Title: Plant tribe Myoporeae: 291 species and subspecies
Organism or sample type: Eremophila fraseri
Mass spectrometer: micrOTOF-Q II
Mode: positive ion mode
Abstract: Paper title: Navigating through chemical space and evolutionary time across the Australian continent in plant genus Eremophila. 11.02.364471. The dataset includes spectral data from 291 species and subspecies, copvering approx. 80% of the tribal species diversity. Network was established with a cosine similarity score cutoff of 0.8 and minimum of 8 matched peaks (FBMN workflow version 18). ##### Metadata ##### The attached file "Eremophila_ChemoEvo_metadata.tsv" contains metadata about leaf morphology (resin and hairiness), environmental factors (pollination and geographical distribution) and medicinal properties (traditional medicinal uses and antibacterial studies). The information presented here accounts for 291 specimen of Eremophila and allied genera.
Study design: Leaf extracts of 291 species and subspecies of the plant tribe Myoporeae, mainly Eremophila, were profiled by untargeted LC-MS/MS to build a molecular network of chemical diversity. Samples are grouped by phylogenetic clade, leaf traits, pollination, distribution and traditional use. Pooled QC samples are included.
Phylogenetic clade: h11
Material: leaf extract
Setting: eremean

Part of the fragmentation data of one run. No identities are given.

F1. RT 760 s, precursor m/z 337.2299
137.0954:999 107.0847:765 119.0853:674 95.0844:549 109.1008:510 165.0905:480 121.1012:477 93.0691:462 81.0692:407 147.1166:332 135.1173:317 159.1164:311 133.0999:266 149.1312:248 123.1160:224 123.0807:212 105.0702:209 163.1093:202 199.1473:200 149.0950:194 109.0646:193 91.0533:192

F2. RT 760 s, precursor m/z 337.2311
137.0949:999 107.0856:784 119.0852:784 109.1011:529 165.0899:514 93.0701:512 95.0843:510 121.0994:469 135.1171:420 81.0701:364 123.1164:299 147.1152:288 159.1173:269 105.0688:264 133.1015:261 149.1305:239 123.0804:234 145.1008:233 131.0869:224 91.0553:210 147.0807:207 79.0525:204

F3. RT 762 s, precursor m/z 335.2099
107.0845:999 137.0949:879 109.1014:701 95.0854:631 119.0855:604 121.0997:537 135.1133:429 93.0692:428 133.0991:384 81.0674:371 165.0911:355 123.1149:329 123.0779:324 105.0702:323 147.1169:319 149.1347:294 159.1158:284 109.0657:258 189.1612:245 199.1477:242 131.0826:235 161.1293:231

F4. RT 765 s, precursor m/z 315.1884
229.1199:999 230.1254:179 315.1909:145 300.0594:121 227.1040:107 191.1080:83 217.1223:83 297.1890:70 218.1200:56 241.1168:53 282.0522:48 299.0508:47 143.0853:46 109.0987:45 69.0694:41 175.0752:41 175.1445:39 67.0524:38 197.0773:38 214.1123:37 188.0869:36 243.1317:36

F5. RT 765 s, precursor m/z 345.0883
330.0696:999 331.0808:162 315.0501:103 329.0647:103 318.0607:59 216.0709:51 151.1079:42

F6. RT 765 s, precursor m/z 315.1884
229.1208:999 297.1808:139 230.1222:115 191.1093:79 217.1289:78 300.0563:72 227.1038:56 95.0834:55 298.1936:53 137.1024:42 107.0896:41 161.0938:40 215.1062:40 201.0921:39 228.1419:39 282.0458:38 255.1382:31 187.0732:31 241.1350:30 299.0687:29 301.0777:28 133.1042:27

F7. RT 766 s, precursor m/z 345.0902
330.0725:999 331.0759:239 329.0670:61 315.0497:55 332.0721:54 302.0782:37 287.0576:35 281.1392:32 313.0622:21 291.2724:21 316.0378:20 179.8255:19

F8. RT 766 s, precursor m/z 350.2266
229.1210:999 315.1964:517 191.1066:416 230.1208:169 316.2020:166 107.0880:111 297.1873:109 119.0855:99 95.0858:97 109.1020:90 91.0530:77 135.0772:76 287.2025:75 81.0680:73 121.1030:66 217.1198:64 131.0875:64 93.0717:60 149.1358:59 99.0780:57 149.0948:53 161.1327:50

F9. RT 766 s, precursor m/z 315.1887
229.1205:999 230.1254:116 297.1823:85 228.1109:54 227.1067:47 123.0850:39 298.1905:32 231.1192:32 241.1194:28 187.0748:27 217.1156:26 243.1294:25 199.0752:25 133.0956:22 242.1340:22 93.0696:22 191.1200:22 175.0671:20 233.1389:20 287.2980:20 300.0553:20 105.0639:19

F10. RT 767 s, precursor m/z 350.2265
229.1210:999 315.1976:500 191.1068:342 230.1266:168 93.0693:123 109.1006:119 316.1982:118 121.1011:112 105.0684:104 107.0844:96 192.1086:92 217.1211:89 297.1794:87 81.0698:84 147.1164:84 287.1957:65 135.1149:58 161.1337:57 145.0987:57 149.1282:53 159.1137:51 95.0848:49

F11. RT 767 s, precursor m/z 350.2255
229.1195:999 315.1928:680 191.1078:360 107.0843:183 93.0691:179 230.1234:157 95.0850:156 217.1202:134 109.1009:131 121.1034:122 81.0696:117 161.1307:117 135.1159:114 316.2009:108 297.1796:94 123.1163:89 105.0697:79 192.1042:77 131.0804:71 133.1017:66 91.0552:61 173.1298:59

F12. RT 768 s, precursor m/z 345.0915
330.0725:999 345.0959:779 331.0766:140 315.0491:62 329.0643:53 332.0769:40 302.0808:23 316.0537:19 301.0725:16 332.1336:15 287.0699:15 287.0441:12 79.0542:10

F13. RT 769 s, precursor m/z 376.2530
302.1825:999 292.2025:540 209.1299:497 293.1888:494 294.1875:228 358.2504:191 275.1774:154 303.1863:132 219.1095:97

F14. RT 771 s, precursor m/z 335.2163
107.0851:999 137.0941:912 119.0854:757 93.0690:686 121.1018:585 95.0851:496 109.1013:478 105.0719:404 165.0905:379 135.1190:363 133.1001:358 123.1148:324 147.1159:316 123.0773:313 159.1150:277 149.1291:275 157.1049:274 81.0723:260 127.0360:253 97.0655:247 69.0706:238 91.0514:238

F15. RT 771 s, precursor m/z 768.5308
376.2556:999 393.2837:798 377.2627:273 394.2863:215 394.3787:50 378.2974:38 395.2672:35 148.0776:27 590.4525:27 241.0742:25

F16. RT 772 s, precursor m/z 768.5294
376.2568:999 393.2862:671 377.2572:253 394.2845:219 378.2651:74 395.2954:35

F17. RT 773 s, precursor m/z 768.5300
376.2581:999 393.2841:645 377.2594:257 394.2905:152 378.2545:28 395.2697:26 393.4187:24 396.2726:22 377.3836:20

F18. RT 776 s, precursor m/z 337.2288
81.0690:999 107.0846:976 95.0849:797 93.0698:770 161.1293:738 147.1164:728 109.1022:575 119.0854:509 131.0850:477 301.2162:457 199.1486:454 135.1186:451 121.0996:443 159.1160:432 149.1331:420 123.1173:414 105.0709:413 133.1015:410 109.0629:407 145.1007:385 171.1177:378 213.1627:374

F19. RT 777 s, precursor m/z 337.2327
107.0848:999 95.0849:925 93.0696:833 81.0701:754 121.0995:665 109.0990:553 147.1171:487 123.1159:481 135.1164:479 161.1331:473 159.1154:467 149.1291:422 131.0871:371 105.0710:369 119.0864:362 213.1615:361 301.2197:355 173.1344:350 149.0956:340 255.2124:332 135.0800:331 199.1480:324

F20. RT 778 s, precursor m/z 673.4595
319.2253:999 301.2184:445 320.2259:424 303.2244:186 302.2219:174 337.2342:146 273.2257:125 255.1937:118 317.1995:99 283.2038:85 107.0822:76 318.2269:63 303.2734:62 119.0831:61 259.1916:58 357.1774:56 302.2794:54 265.1933:53 81.0819:51 400.9030:49 95.0861:48

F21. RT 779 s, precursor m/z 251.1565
85.0643:999 95.0119:553 125.0586:242 83.0471:205 147.0776:168 121.0998:162 57.0697:107 167.1084:104 93.0691:93 95.0850:83 86.0677:74 97.0617:71 131.0876:67 105.0745:64 67.0544:59 91.0536:59 79.0575:55 133.0651:54 77.0434:53 123.1142:53 81.0702:52 123.0733:52

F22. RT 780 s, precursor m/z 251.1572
85.0645:999 95.0136:248 167.1072:141 125.0588:126 93.0705:125 83.0464:121 81.0688:92 86.0687:91 147.0792:84 121.1048:83 95.0857:76 57.0679:74 91.0536:73 111.0435:65 67.0522:54 107.0835:54 119.0829:50 79.0540:49 121.0642:42 149.0991:41 97.0632:37 123.1200:35

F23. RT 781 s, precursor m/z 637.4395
319.2249:999 301.2132:876 255.2101:315 273.2174:257 109.0994:185 302.2222:176 283.2086:136 320.2319:118 213.1592:114 245.1477:114 256.2170:107 245.1735:105 303.2311:103 209.1152:99 121.0984:87 257.2116:82 153.0863:79 185.0938:77 274.2225:76 122.1124:73 199.1414:71 284.1968:71

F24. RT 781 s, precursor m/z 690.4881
319.2255:999 320.2319:203 301.2173:185 302.2166:78 354.2743:66 273.2194:61 337.2400:59 255.2068:48 317.2074:36 335.2146:33 335.2693:29 263.1559:22 151.0778:20 321.2280:20 245.2054:19 161.1655:19 336.2462:19 209.1331:18 217.2599:18 231.2050:18 319.3771:18 640.4883:18

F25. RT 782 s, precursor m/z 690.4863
319.2252:999 320.2310:195 301.2146:168 273.2214:114 354.2614:61 337.2361:45 302.2199:36 335.2170:32 321.2332:31 274.2195:26 336.2246:25 165.0869:18 121.1147:17 255.2056:16 317.2469:15 245.1605:14 337.3026:14 209.1134:14 231.1422:14 303.2271:14 338.2411:14 149.1415:13

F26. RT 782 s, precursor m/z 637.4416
301.2173:999 319.2271:949 273.2202:466 255.2084:413 302.2203:318 320.2321:268 283.2040:145 245.1555:125 109.0983:123 274.2173:123 245.2212:97 135.1160:95 245.2455:94 213.1614:94 199.1456:90 231.2181:80 256.2113:76 241.1579:74 121.1088:68 205.1207:63 163.1449:62 189.1610:61

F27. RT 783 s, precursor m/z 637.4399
301.2162:999 319.2252:684 273.2179:431 255.2102:410 320.2266:175 302.2234:149 283.2058:125 109.1038:119 245.1531:119 256.2139:116 135.1144:95 213.1600:91 119.0857:90 215.1817:89 95.0833:89 219.1383:89 205.1196:88 231.2122:72 123.1171:70 209.1164:70 201.1609:69 121.1033:67

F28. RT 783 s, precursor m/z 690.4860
319.2248:999 301.2145:195 320.2262:167 273.2200:81 302.2222:30 354.2640:30 321.2304:25 337.2431:22 303.2248:21 121.1103:21 274.2277:20 275.2312:19 335.2225:19 255.2113:19 336.2426:19 317.2091:17 159.1313:17 245.2271:17 231.2066:17 257.2203:15 277.1890:13 355.2606:13

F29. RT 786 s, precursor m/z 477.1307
163.0386:999 325.0899:120 97.0294:114 164.0436:58 197.0597:58 153.0499:57 135.0514:53 269.1344:49 107.0452:37 99.0429:33 69.0346:29

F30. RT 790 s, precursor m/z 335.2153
127.0388:999 121.1015:509 93.0684:323 107.0846:203 128.0430:186 147.1175:180 135.1186:179 81.0697:172 139.1143:171 179.1029:150 105.0686:124 131.0819:115 95.0865:112 197.1181:111 83.0488:109 157.0990:108 151.0730:107 189.1600:107 119.0857:100 163.1082:98 109.0251:97 177.0885:96

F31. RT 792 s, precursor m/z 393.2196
376.2602:999 377.2590:273 95.0500:141 191.1378:135 201.1266:96 297.1757:91 219.1384:70 83.0451:58 133.0988:58 378.2794:55 203.1391:54 175.1468:54 237.1414:50 315.1937:49 219.1790:47 192.1491:45 113.0941:43 167.1292:41 255.1649:41 123.1122:39 292.2092:38 176.1442:36

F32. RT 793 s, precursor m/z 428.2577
201.1267:999 297.1739:781 95.0488:658 113.0949:564 191.1421:531 237.1493:506 375.2143:453 219.1363:434 315.1988:360 175.1508:238 333.2090:202 269.1888:200 95.0855:177 255.1642:176 376.2233:170 241.1920:166 133.1038:160 119.0846:154 192.1400:151 231.1380:150 298.1789:147 247.1278:130

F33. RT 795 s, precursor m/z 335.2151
107.0847:999 95.0855:954 151.0752:835 81.0695:797 121.1011:737 93.0705:682 109.0997:645 147.1190:558 119.0852:553 105.0697:498 145.1005:430 133.1024:417 149.1326:399 123.1156:392 317.2083:391 135.1161:384 159.1148:380 161.1326:380 173.1307:337 131.0853:331 299.1958:327 69.0705:318

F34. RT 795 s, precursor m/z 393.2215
376.2593:999 191.1424:926 219.1362:736 297.1671:655 201.1266:636 95.0500:563 133.0990:545 377.2672:241 119.0870:238 175.1474:231 251.1635:216 255.1610:214 173.1302:167 83.0495:166 192.1488:150 95.0864:148 220.1405:148 202.1288:142 233.1472:123 315.1936:120 193.1590:106 209.1541:104

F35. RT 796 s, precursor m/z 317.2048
151.0750:999 95.0878:515 93.0697:482 107.0852:462 121.1007:428 81.0679:414 119.0854:386 105.0703:374 109.0999:334 131.0859:329 69.0702:315 135.1171:304 165.0915:304 91.0544:271 177.0886:265 317.2051:245 133.1023:224 79.0547:213 123.1145:206 95.0493:205 149.1323:189 157.0990:189

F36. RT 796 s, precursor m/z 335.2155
151.0744:999 81.0691:960 107.0853:945 95.0857:839 93.0692:719 119.0856:667 147.1167:653 121.1004:647 317.2091:618 69.0684:601 109.1007:596 105.0687:525 133.1013:459 161.1323:428 135.1151:397 165.0920:382 79.0538:344 131.0842:333 149.1334:330 197.1318:330 173.1311:323 175.1452:317

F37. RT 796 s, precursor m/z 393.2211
191.1431:999 376.2619:991 201.1266:856 219.1372:829 297.1697:776 95.0499:643 377.2578:411 175.1473:399 133.1010:392 119.0844:372 255.1564:329 209.1530:219 298.1713:213 251.1641:195 83.0478:190 315.1896:153 174.1355:147 192.1472:141 220.1385:134 238.1492:125 135.1180:111 237.1515:106

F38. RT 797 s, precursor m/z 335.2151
107.0851:999 151.0749:902 95.0851:837 81.0694:740 119.0857:662 317.2097:580 93.0699:569 133.1006:559 147.1172:523 121.0996:494 105.0702:487 109.1017:450 69.0695:429 161.1310:423 149.1340:422 135.1166:412 165.0907:405 145.1012:364 159.1175:350 97.0627:333 131.0864:316 123.1163:305

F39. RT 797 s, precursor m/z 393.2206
376.2564:999 219.1355:710 95.0490:650 191.1425:621 201.1277:605 297.1698:599 119.0843:308 133.1020:284 175.1453:277 173.1298:204 67.0530:201 83.0492:194 377.2632:178 220.1450:146 237.1442:146 315.1944:123 209.1617:121 256.1591:118 298.1756:118 141.0548:112 177.1277:107 113.0972:98

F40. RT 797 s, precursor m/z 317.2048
151.0759:999 93.0699:821 95.0852:760 81.0686:740 107.0841:607 109.1000:557 135.1161:500 119.0847:438 121.1011:415 123.1164:400 147.1160:391 165.0931:340 255.2092:330 109.0650:321 149.1292:321 105.0697:299 79.0539:289 133.0995:263 145.1021:245 159.1195:234 161.1314:232 91.0529:225

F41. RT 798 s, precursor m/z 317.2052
81.0698:999 151.0750:979 95.0842:853 93.0692:784 107.0842:645 147.1148:543 119.0853:512 109.1010:491 135.1178:423 123.1167:416 165.0894:414 121.1010:375 67.0539:371 133.1013:368 131.0835:350 91.0530:335 69.0684:330 149.1297:308 255.2143:288 199.1519:272 145.1000:265 109.0658:238

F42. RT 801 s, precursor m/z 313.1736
189.0898:999 161.0950:398 174.0673:223 143.0874:199 69.0325:119 145.0993:118 105.0709:110 190.0995:104 227.1058:84 171.0768:71 67.0561:69 190.1633:59 69.0693:58 175.0789:56 225.0932:56 285.1788:54

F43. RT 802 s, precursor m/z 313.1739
189.0926:999 161.0940:389 174.0672:340 190.0962:188 162.0970:155 143.0836:146 191.1099:143 175.0728:110 119.0909:107 125.0948:104 171.0809:99 133.0998:90 189.1506:87 109.0632:85 229.1207:84 69.0322:79 131.0437:73 140.1208:71 107.0913:66 177.0650:66 285.1928:63 295.2046:62

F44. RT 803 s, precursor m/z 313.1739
189.0904:999 161.0938:527 143.0857:341 174.0672:262 190.0941:238 229.1197:134 109.0620:115 69.0329:106 295.1634:97 81.0715:94 105.0676:79 107.0898:77 125.0970:77 177.0871:71 175.0738:70 191.1043:69 95.0861:66 313.1754:66 239.1051:63 145.1022:61 201.0878:58 171.0815:58

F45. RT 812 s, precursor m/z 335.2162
107.0864:999 119.0852:806 81.0691:715 95.0857:601 93.0703:587 109.0991:553 135.1157:550 147.1155:525 105.0686:504 145.0986:466 131.0848:401 91.0529:397 121.1041:393 159.1165:393 197.1349:388 133.0997:379 173.1337:295 123.1168:290 161.1319:290 253.1945:264 147.0794:240 171.1159:227

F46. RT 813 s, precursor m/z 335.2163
107.0838:999 147.1156:659 95.0860:633 119.0853:585 105.0688:571 133.1006:516 121.1002:512 93.0695:478 145.1008:421 161.1311:412 109.1015:380 253.1961:357 91.0547:352 131.0840:350 135.1160:333 81.0717:313 123.1150:313 117.0712:301 299.2011:291 171.1162:290 197.1291:280 183.1194:269

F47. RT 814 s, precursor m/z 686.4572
335.2208:999 317.2126:347 336.2190:175 299.2022:125 318.2046:115 337.2296:82 349.1914:47 271.2030:37 301.2321:35 511.2705:33

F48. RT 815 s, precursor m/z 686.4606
335.2202:999 317.2077:455 336.2235:222 299.2014:126 336.2781:90 318.2091:76 319.2242:76 364.2862:62 352.2466:61 249.1430:57 337.2311:53 301.2190:52 315.1959:49 663.7441:46 427.1177:45 634.4869:45

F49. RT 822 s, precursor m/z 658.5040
303.2323:999 304.2349:306 163.1476:208 338.2607:85 247.1573:78 569.9995:77 109.1000:65 149.0508:62 318.2098:61 81.0679:58 121.1021:58 177.1570:58 339.2610:54

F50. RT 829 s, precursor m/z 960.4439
325.0910:999 163.0389:267 477.1387:258 471.1497:157 326.0969:155 321.2363:122 478.1393:106 309.0967:95 472.1605:80 147.0653:58 303.2305:45 327.0932:39 299.0988:27 435.1100:26 643.6598:26 237.0831:25 304.2302:25 322.2483:24 335.7769:23 459.1153:22 164.0486:21 449.2924:20

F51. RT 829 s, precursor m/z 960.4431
325.0907:999 163.0390:394 477.1341:270 471.1493:194 326.0962:154 321.2387:136 309.0985:118 472.1508:109 478.1447:106 147.0662:58 435.1261:51 71.0500:39 165.0546:32 164.1091:30 281.0924:29 459.1313:29 129.0522:29 322.2372:28 310.0958:28 303.2049:27 473.3854:26 914.9581:25

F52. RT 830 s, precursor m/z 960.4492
325.0911:999 477.1392:248 163.0385:183 471.1494:167 326.0906:144 321.2338:101 478.1355:93 309.0939:69 147.0628:56 303.2266:55 472.1463:50 459.1107:44 327.0902:42 435.1223:42 436.1379:35 322.2340:34 153.0549:31 310.1012:29 479.1336:26 151.1505:25 164.0435:24 323.0694:21

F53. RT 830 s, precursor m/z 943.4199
325.0920:999 477.1359:662 163.0385:250 478.1392:188 326.0947:126 321.2363:91 309.0927:84 471.1458:82 303.2388:74 327.0876:74 153.0518:69 273.0863:59 474.3122:54 304.2869:50 147.0575:50 435.1220:47 459.1223:46 832.4930:43 435.1887:42 455.2722:38 163.1272:37 265.1050:34

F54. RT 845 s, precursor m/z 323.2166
83.0483:999 81.0683:289 109.1006:237 95.0861:213 123.0769:176 135.1211:158 107.0850:149 287.1988:148 177.1253:118 147.1099:109 133.0987:104 93.0688:97 121.0962:97 111.0787:88 167.1031:80 141.0868:79 173.1332:70 185.1329:69 119.0853:68 127.0751:67 179.1418:67 161.1250:66

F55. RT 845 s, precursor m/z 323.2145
83.0483:999 95.0840:245 107.0848:155 81.0697:149 93.0710:130 149.1322:127 123.0792:115 133.0982:92 159.1324:92 167.0987:89 135.1210:77 161.0974:73 79.0513:72 109.0951:70 85.0598:69 123.1149:65 67.0553:64 163.0270:62 163.1132:62 91.0483:61 121.1026:61 105.0671:60

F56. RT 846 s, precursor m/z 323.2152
83.0488:999 81.0699:306 95.0854:294 121.1014:188 135.1141:166 109.1003:148 137.1254:125 147.1140:123 93.0699:121 191.1433:111 153.0876:109 217.1628:106 123.0807:105 101.0515:90 133.0970:85 287.1924:84 161.1345:78 109.0610:77 67.0517:75 131.0856:73 91.0411:69 105.0667:69

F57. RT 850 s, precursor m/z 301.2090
213.1281:999 214.1331:226 185.0931:217 201.1206:125 227.1439:112 198.1020:89 228.1430:86 199.1115:85 283.1994:79 215.1367:77 69.0676:69 171.0817:59 159.0748:49 284.2103:42 97.0945:41 241.1699:38 81.0689:37 183.0805:37 168.1097:36 160.0810:35 186.0956:34

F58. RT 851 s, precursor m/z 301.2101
213.1277:999 214.1298:119 227.1393:103 201.1307:93 159.0783:85 227.1775:79 283.2104:74 185.0979:64 173.0921:54 79.0523:53 198.1082:53 199.1181:51 171.0789:48 187.1130:42 186.1007:34 145.0956:32 107.0804:28 175.1113:28 172.0964:27 200.1055:26 106.0728:25 158.0922:25

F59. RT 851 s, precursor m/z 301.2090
213.1271:999 214.1295:201 227.1409:171 201.1269:113 171.0773:98 283.2065:85 185.0940:74 215.1406:66 199.1165:62 173.0946:56 95.0841:56 228.1496:52 172.0845:46 198.1039:45 159.0788:43 83.0844:41 189.1166:40 202.1310:39 241.1547:36 109.0991:33 121.0641:33 145.0693:31

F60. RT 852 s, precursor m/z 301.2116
213.1271:999 214.1302:187 185.0919:160 171.0801:119 201.1230:119 199.1136:100 227.1452:88 215.1389:70 184.0849:63 173.0900:60 109.0971:55 83.0871:52 198.1032:52 159.0828:39 186.1303:34 175.1012:32 228.2252:32 186.1607:32 242.1863:28 283.2043:26 125.0900:25 95.0800:25
